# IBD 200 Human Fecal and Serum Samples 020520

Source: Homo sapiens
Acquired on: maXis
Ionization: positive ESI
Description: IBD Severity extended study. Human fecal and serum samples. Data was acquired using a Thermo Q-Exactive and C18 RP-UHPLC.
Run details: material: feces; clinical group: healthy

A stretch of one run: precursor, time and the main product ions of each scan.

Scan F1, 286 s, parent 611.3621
180.102 / 100
303.170 / 22
181.104 / 14
305.187 / 7
484.239 / 6
123.040 / 5
485.251 / 3
166.084 / 3

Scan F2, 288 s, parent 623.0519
540.006 / 100
477.990 / 35
558.016 / 28
475.991 / 19
393.971 / 18
415.973 / 15
455.986 / 15
541.009 / 13
331.954 / 11
413.974 / 10
351.962 / 7
457.984 / 7
478.995 / 6
289.942 / 6

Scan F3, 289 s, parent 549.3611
300.183 / 100
299.176 / 45
301.185 / 28
425.266 / 19
424.257 / 14
426.271 / 8
302.187 / 3

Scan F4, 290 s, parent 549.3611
300.183 / 100
299.175 / 60
301.187 / 23
425.265 / 22
424.259 / 13
426.269 / 12

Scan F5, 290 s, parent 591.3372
466.234 / 100
467.236 / 39
299.140 / 39
300.140 / 13
468.242 / 6
464.222 / 6
470.262 / 3
301.149 / 3

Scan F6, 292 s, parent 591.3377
466.234 / 100
299.141 / 40
467.238 / 32
464.220 / 8
468.237 / 8
345.182 / 7
465.224 / 4
470.268 / 3
300.133 / 3

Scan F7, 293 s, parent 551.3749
426.275 / 100
300.182 / 53
301.191 / 48
427.279 / 23
299.177 / 22
549.344 / 16
302.192 / 12
425.261 / 11
424.263 / 6
126.090 / 5
549.269 / 3
80.947 / 3

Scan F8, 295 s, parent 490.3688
430.332 / 100
273.221 / 65
383.293 / 36
412.320 / 33
431.336 / 28
161.133 / 28
255.210 / 22
274.224 / 12
121.065 / 12
384.299 / 12
472.341 / 11
413.324 / 9
161.094 / 7
256.213 / 6
178.121 / 6
147.116 / 6
473.344 / 5
432.335 / 5
165.090 / 5
159.117 / 5
100.075 / 5
401.306 / 4

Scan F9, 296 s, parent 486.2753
430.332 / 100
412.319 / 25
273.221 / 16
472.342 / 14
383.298 / 10
361.173 / 10
401.306 / 8
431.334 / 7
209.077 / 7
255.208 / 5
237.116 / 4
180.101 / 4
140.070 / 4
161.131 / 4

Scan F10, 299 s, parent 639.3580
180.101 / 100
347.163 / 57
348.165 / 18
470.271 / 11
181.107 / 9
305.186 / 5
260.288 / 5

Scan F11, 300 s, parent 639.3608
180.102 / 100
347.159 / 52
470.266 / 13
348.165 / 9
181.103 / 6
166.086 / 5
471.273 / 4
123.041 / 4
120.086 / 4

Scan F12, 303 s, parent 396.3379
125.056 / 100
335.160 / 96
121.031 / 84

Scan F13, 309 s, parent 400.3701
398.344 / 100
98.096 / 12
180.100 / 6
123.045 / 6
97.063 / 6
133.087 / 5
139.005 / 5

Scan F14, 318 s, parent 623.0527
540.006 / 100
477.988 / 39
558.015 / 36
455.987 / 19
393.971 / 19
475.995 / 17
415.970 / 12
541.009 / 12
413.979 / 11
331.957 / 10
351.961 / 7
478.989 / 5
289.944 / 5
457.981 / 5
269.937 / 5
125.991 / 5
290.925 / 5

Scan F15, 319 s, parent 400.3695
398.341 / 100
115.958 / 3

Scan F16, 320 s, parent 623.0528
540.006 / 100
477.990 / 31
558.017 / 29
455.987 / 18
475.994 / 17
393.971 / 17
415.971 / 12
541.008 / 11
413.975 / 9
478.987 / 7
351.962 / 7
331.954 / 6
289.941 / 6
353.959 / 5
373.965 / 4
457.984 / 4

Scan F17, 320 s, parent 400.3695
398.343 / 100
98.094 / 6
223.968 / 3

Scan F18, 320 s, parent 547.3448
422.245 / 100
423.243 / 37
255.147 / 31
362.222 / 9
256.152 / 8
403.238 / 8
311.141 / 7
211.090 / 6
213.054 / 6
424.252 / 6
363.229 / 6
218.079 / 6
133.104 / 5
313.150 / 5

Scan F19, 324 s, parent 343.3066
240.232 / 100
241.233 / 12
95.085 / 11
85.102 / 5
183.171 / 5
97.065 / 3
139.010 / 3

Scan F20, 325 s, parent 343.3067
240.232 / 100
241.233 / 17
183.173 / 12
109.101 / 11
95.085 / 8
83.084 / 7
71.085 / 7
81.071 / 5
123.117 / 5
85.102 / 4
242.249 / 3

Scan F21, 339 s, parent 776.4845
484.281 / 100
180.102 / 60
485.283 / 34
359.196 / 17
305.186 / 14
181.105 / 9
486.284 / 6

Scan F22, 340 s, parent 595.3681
180.102 / 100
303.169 / 28
181.104 / 15
304.173 / 10
345.182 / 6
195.028 / 4
124.073 / 3
285.159 / 3
253.100 / 3
471.272 / 3
470.248 / 3
305.187 / 3
258.811 / 3

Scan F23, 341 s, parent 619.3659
540.005 / 100
315.166 / 32
477.989 / 28
558.014 / 27
202.082 / 22
475.993 / 17
393.970 / 17
455.984 / 13
331.953 / 12
415.975 / 11
327.167 / 9
541.014 / 7
316.173 / 6
413.976 / 6
457.985 / 6
313.150 / 6
333.947 / 6
478.992 / 5
351.959 / 5
269.934 / 4
353.959 / 4
292.925 / 3

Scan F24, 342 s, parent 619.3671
315.167 / 100
540.006 / 51
202.083 / 49
327.167 / 34
316.170 / 18
477.988 / 15
558.018 / 15
148.073 / 13
393.969 / 8
475.992 / 7
328.169 / 7
203.086 / 7
413.978 / 5
455.988 / 5
415.972 / 4
180.101 / 4
331.951 / 4
317.171 / 3

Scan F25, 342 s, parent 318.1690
180.102 / 100
206.048 / 42
224.060 / 20
204.033 / 7
207.054 / 7
181.105 / 6
126.088 / 6
225.066 / 5
242.069 / 5

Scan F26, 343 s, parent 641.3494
337.150 / 100
224.066 / 67
349.151 / 19
338.151 / 19
621.318 / 16
212.065 / 14
315.168 / 13
622.326 / 10
225.071 / 8
355.165 / 5
350.157 / 5
209.076 / 4
223.093 / 4
347.127 / 4
166.085 / 4
335.141 / 4
514.247 / 4

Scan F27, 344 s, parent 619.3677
315.168 / 100
540.006 / 100
202.083 / 57
327.168 / 37
558.017 / 32
477.990 / 28
316.172 / 26
393.970 / 16
475.992 / 15
148.073 / 14
455.986 / 13
415.973 / 12
328.170 / 11
413.980 / 9
331.957 / 6
541.005 / 6
203.086 / 6
351.963 / 6
457.988 / 5
395.964 / 5
559.023 / 4
180.099 / 4

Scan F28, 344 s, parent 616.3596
315.167 / 100
327.168 / 35
202.084 / 16
316.172 / 15
313.158 / 7
180.102 / 6
325.149 / 5
137.060 / 4
613.294 / 4
227.126 / 4
328.177 / 4
390.279 / 4
327.131 / 3

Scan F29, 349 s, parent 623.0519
540.006 / 100
477.988 / 37
558.018 / 30
475.994 / 20
393.970 / 18
455.988 / 17
413.978 / 14
541.008 / 13
415.973 / 12
331.954 / 8
457.983 / 7
351.962 / 6
478.991 / 5
559.011 / 5
289.942 / 4
291.937 / 4

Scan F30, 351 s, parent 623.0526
540.005 / 100
477.992 / 32
558.017 / 28
475.994 / 20
393.969 / 14
455.990 / 13
541.011 / 13
415.972 / 13
413.978 / 8
457.985 / 6
331.954 / 6
478.985 / 5
352.944 / 5
351.959 / 5
291.939 / 5
269.935 / 4
290.927 / 4
353.953 / 4

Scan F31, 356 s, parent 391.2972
145.101 / 100
309.257 / 91
199.148 / 49
159.118 / 47
147.116 / 44
355.262 / 44
107.085 / 33
121.100 / 32
149.134 / 32
213.162 / 24
201.166 / 24
215.180 / 24
161.131 / 23
119.086 / 22
131.083 / 21
187.147 / 20
209.129 / 19
337.251 / 19
310.263 / 19
227.179 / 17
157.101 / 17
135.117 / 17

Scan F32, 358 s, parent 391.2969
145.100 / 100
309.256 / 94
107.085 / 39
199.148 / 35
355.262 / 35
93.070 / 28
159.116 / 28
119.085 / 27
215.180 / 26
201.161 / 26
121.100 / 25
147.115 / 25
135.116 / 21
149.134 / 20
105.068 / 19
213.161 / 19
81.068 / 19
245.153 / 18
146.103 / 18
161.130 / 17
109.101 / 16
310.264 / 15

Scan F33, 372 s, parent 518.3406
184.072 / 100
104.107 / 21
124.998 / 12
185.078 / 7
500.323 / 6
86.096 / 5
385.188 / 5
431.240 / 5
385.220 / 5
258.108 / 5

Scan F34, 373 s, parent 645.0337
80.946 / 100
123.038 / 97
197.077 / 75
137.055 / 61
181.081 / 58
643.329 / 57
297.241 / 56
115.078 / 45
113.058 / 43
211.092 / 43
279.234 / 43
169.088 / 38
97.065 / 37
369.188 / 35
123.078 / 34
221.119 / 33
495.219 / 32
643.283 / 31
265.102 / 30
323.164 / 30
89.059 / 29
311.150 / 29

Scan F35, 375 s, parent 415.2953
119.085 / 100
133.099 / 50
95.085 / 39
147.116 / 39
107.088 / 31
135.120 / 30
357.281 / 30
358.283 / 30

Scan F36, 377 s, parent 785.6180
357.276 / 100
358.282 / 21
375.291 / 12
359.286 / 9
340.268 / 9
339.268 / 8
237.109 / 7
397.179 / 6
261.189 / 5
95.085 / 5
553.185 / 5

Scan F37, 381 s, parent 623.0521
540.006 / 100
477.990 / 44
558.018 / 25
475.992 / 23
393.972 / 22
455.989 / 18
415.973 / 16
413.980 / 14
351.961 / 12
331.955 / 10
541.009 / 9
478.990 / 7
457.984 / 5
125.992 / 5
289.946 / 5
373.963 / 5
395.969 / 4
269.936 / 4
290.925 / 4
353.954 / 4

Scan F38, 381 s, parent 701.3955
539.317 / 100
540.318 / 26
644.008 / 19
128.952 / 18
359.678 / 17
278.144 / 16
617.344 / 14

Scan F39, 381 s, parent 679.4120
263.237 / 100
245.225 / 45
337.270 / 31
264.239 / 24
163.146 / 15
338.273 / 13
179.174 / 12
163.058 / 11
95.084 / 10
145.048 / 9
149.133 / 9
109.099 / 8
246.228 / 8
175.148 / 7
127.112 / 7
123.119 / 6
147.115 / 5
265.251 / 5
356.280 / 4
133.099 / 4
151.148 / 4
165.159 / 4

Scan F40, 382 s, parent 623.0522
540.006 / 100
477.990 / 32
558.017 / 28
393.972 / 18
475.995 / 16
455.985 / 14
413.976 / 11
541.005 / 9
415.973 / 9
331.949 / 7
351.960 / 6
395.963 / 5
478.987 / 5
289.941 / 4
457.988 / 4

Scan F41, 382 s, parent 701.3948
539.329 / 100
644.018 / 67
347.041 / 63
659.154 / 56

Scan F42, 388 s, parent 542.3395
483.248 / 100
104.106 / 37
484.249 / 28
146.981 / 20
337.273 / 18
86.096 / 6
105.112 / 4
123.042 / 3

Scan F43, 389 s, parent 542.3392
483.247 / 100
104.106 / 54
484.252 / 29
146.981 / 22
337.275 / 11
86.095 / 8
338.281 / 4
485.256 / 3

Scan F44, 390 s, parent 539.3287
483.249 / 100
104.106 / 57
484.252 / 16
86.098 / 6
105.108 / 5
195.100 / 5
146.981 / 5
200.955 / 3
502.325 / 3
537.252 / 3

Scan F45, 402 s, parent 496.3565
184.073 / 100
104.106 / 34
86.096 / 11
124.999 / 10
185.076 / 5
478.327 / 4
313.274 / 4
166.061 / 3

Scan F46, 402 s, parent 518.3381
459.247 / 100
104.107 / 58
146.982 / 32
460.250 / 28
313.272 / 22
314.275 / 14
86.095 / 6
184.070 / 5
415.220 / 5
461.251 / 4

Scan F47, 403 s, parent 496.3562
184.073 / 100
104.106 / 31
86.096 / 12
124.999 / 11
185.076 / 5
313.272 / 3

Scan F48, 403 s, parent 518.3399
459.247 / 100
104.107 / 40
146.981 / 32
313.271 / 27
460.253 / 27
184.071 / 25
86.097 / 15
518.333 / 11
237.114 / 6
239.236 / 6
83.087 / 5
123.044 / 5
461.253 / 4

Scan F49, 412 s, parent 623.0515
540.006 / 100
477.987 / 38
558.019 / 25
475.994 / 16
455.990 / 12
415.971 / 10
393.971 / 10
541.006 / 10
413.972 / 8
351.962 / 7
331.956 / 7
457.984 / 6
289.941 / 5
353.953 / 5

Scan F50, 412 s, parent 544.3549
485.262 / 100
104.107 / 42
486.263 / 27
146.981 / 20
339.289 / 19
86.096 / 13
340.297 / 10
441.238 / 10
105.109 / 7
123.036 / 6
487.273 / 5
132.983 / 5

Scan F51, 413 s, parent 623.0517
540.006 / 100
477.988 / 36
558.016 / 30
393.970 / 19
475.993 / 18
455.986 / 14
541.009 / 13
413.979 / 11
415.971 / 10
331.953 / 7
351.961 / 6
457.983 / 5

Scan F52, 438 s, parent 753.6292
359.294 / 100
360.297 / 43
341.278 / 21
323.272 / 14
163.147 / 12
245.226 / 11
195.143 / 8
135.117 / 8
209.156 / 7
149.131 / 7
249.185 / 7
361.301 / 6
177.162 / 6
191.141 / 6
151.113 / 6
263.201 / 5
324.285 / 5
109.098 / 5
218.201 / 5
226.951 / 4
223.173 / 4
205.155 / 4

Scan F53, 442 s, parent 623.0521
540.004 / 100
477.988 / 29
558.020 / 27
475.993 / 23
393.971 / 18
455.984 / 16
415.974 / 11
413.974 / 11
541.010 / 10
331.953 / 9
457.982 / 6
289.942 / 5
351.960 / 5
456.989 / 5
353.955 / 5
414.972 / 4
291.937 / 4

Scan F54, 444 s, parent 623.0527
540.007 / 100
477.989 / 37
558.020 / 34
475.991 / 16
455.986 / 14
393.973 / 13
415.975 / 11
457.984 / 9
413.978 / 9
541.005 / 8
331.956 / 7
559.021 / 6
289.945 / 5
351.959 / 5
353.957 / 5
290.929 / 4

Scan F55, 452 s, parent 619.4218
540.006 / 100
558.016 / 26
477.989 / 21
393.970 / 17
475.997 / 16
415.972 / 12
455.984 / 12
413.975 / 8
457.987 / 8
323.249 / 5
351.960 / 5
333.947 / 5
353.955 / 5
559.020 / 5
478.983 / 4
540.997 / 4
329.954 / 4
373.965 / 4
391.976 / 4
345.228 / 4
331.951 / 4
291.933 / 4

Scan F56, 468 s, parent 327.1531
186.220 / 100
237.110 / 96
197.083 / 45
165.089 / 45
187.226 / 41
111.079 / 40
133.100 / 35

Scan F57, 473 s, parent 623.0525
540.006 / 100
477.989 / 40
558.015 / 29
475.995 / 19
393.971 / 18
415.974 / 16
455.992 / 14
541.011 / 14
331.952 / 8
457.984 / 7
289.943 / 7
413.976 / 7
559.019 / 5
351.963 / 5
478.994 / 4

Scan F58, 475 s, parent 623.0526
540.006 / 100
477.987 / 36
558.018 / 30
455.989 / 25
415.976 / 18
393.971 / 17
475.993 / 17
541.008 / 14
331.955 / 13
413.979 / 11
351.958 / 6
457.984 / 6
478.979 / 5
290.930 / 5
395.974 / 5
559.007 / 5

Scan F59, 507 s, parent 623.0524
540.006 / 100
477.990 / 44
558.016 / 30
455.987 / 21
475.993 / 17
415.974 / 16
393.971 / 15
541.008 / 12
413.978 / 12
331.953 / 8
351.961 / 6
478.990 / 6
353.957 / 6
373.964 / 5
125.990 / 5

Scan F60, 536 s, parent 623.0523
540.007 / 100
477.989 / 36
558.022 / 24
455.987 / 21
475.992 / 19
393.971 / 19
331.951 / 13
413.978 / 12
415.973 / 12
541.011 / 11
457.990 / 8
373.967 / 7
351.961 / 7
290.930 / 6
478.992 / 5
226.970 / 5
311.945 / 5
394.971 / 5
494.000 / 4
559.018 / 4

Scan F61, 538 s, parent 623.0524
540.005 / 100
477.990 / 51
558.020 / 30
393.973 / 18
475.996 / 17
413.977 / 12
455.983 / 12
415.972 / 11
541.011 / 11
331.958 / 8
457.985 / 7
351.960 / 6
559.023 / 6
391.983 / 5

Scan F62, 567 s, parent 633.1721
123.041 / 100
237.110 / 77
137.058 / 66
209.077 / 66
97.063 / 65
362.856 / 61
125.020 / 56
200.956 / 47
293.139 / 46
83.060 / 46
275.126 / 45
226.943 / 44
323.143 / 44
264.909 / 44
179.104 / 42
253.141 / 41
307.146 / 40
158.963 / 39
271.120 / 39
573.448 / 39
90.978 / 38
191.063 / 37

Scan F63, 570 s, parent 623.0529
540.006 / 100
558.018 / 46
477.991 / 44
475.995 / 22
393.971 / 17
455.989 / 16
413.978 / 16
415.971 / 16
331.950 / 13
351.960 / 11
395.966 / 10
269.934 / 8
289.945 / 7
541.009 / 7
457.980 / 7
411.985 / 6
290.927 / 6
352.947 / 6
125.992 / 5
311.954 / 5
193.083 / 4
309.953 / 4
